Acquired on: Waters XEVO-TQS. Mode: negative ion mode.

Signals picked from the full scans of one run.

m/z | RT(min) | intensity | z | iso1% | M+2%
310.862 | 19.16 | 1.1e7 | - | - | -
143.139 | 19.16 | 8.0e6 | - | - | -
157.351 | 19.16 | 7.0e6 | - | - | -
157.223 | 19.21 | 8.4e6 | - | - | -
227.322 | 19.21 | 6.2e6 | - | - | -
255.809 | 19.21 | 4.7e6 | - | - | -
134.048 | 19.25 | 1.4e7 | - | - | -
133.856 | 19.25 | 1.2e7 | - | - | -
198.899 | 19.25 | 6.7e6 | - | - | -
227.194 | 19.25 | 6.1e6 | - | - | -
198.771 | 19.25 | 5.3e6 | - | - | -
140.898 | 19.25 | 5.2e6 | - | - | -
255.425 | 19.30 | 1.3e7 | - | - | -
325.200 | 19.30 | 1.2e7 | - | - | -
324.688 | 19.30 | 1.1e7 | - | - | -
179.181 | 19.30 | 1.0e7 | - | - | -
178.733 | 19.30 | 1.0e7 | - | - | -
157.095 | 19.30 | 9.0e6 | - | - | -
281.351 | 19.30 | 5.3e6 | - | - | -
137.889 | 19.30 | 4.8e6 | - | - | -
213.046 | 19.30 | 4.8e6 | - | - | -
325.265 | 19.34 | 1.3e7 | - | - | -
226.874 | 19.34 | 5.7e6 | - | - | -
310.541 | 19.34 | 5.6e6 | - | - | -
171.371 | 19.34 | 5.5e6 | - | - | -
94.995 | 19.34 | 4.6e6 | - | - | -
324.944 | 19.38 | 1.2e7 | - | - | -
310.733 | 19.38 | 9.3e6 | - | - | -
227.066 | 19.38 | 6.2e6 | - | - | -
241.406 | 19.38 | 5.6e6 | - | - | -
151.013 | 19.38 | 5.1e6 | - | - | -
171.179 | 19.43 | 7.4e6 | - | - | -
274.758 | 19.43 | 5.8e6 | - | - | -
140.962 | 19.43 | 5.5e6 | - | - | -
274.822 | 19.43 | 5.3e6 | - | - | -
241.470 | 19.47 | 5.3e6 | - | - | -
168.682 | 19.47 | 5.3e6 | - | - | -
325.585 | 19.47 | 5.0e6 | - | - | -
277.190 | 19.47 | 4.8e6 | - | - | -
151.269 | 19.47 | 4.8e6 | - | - | -
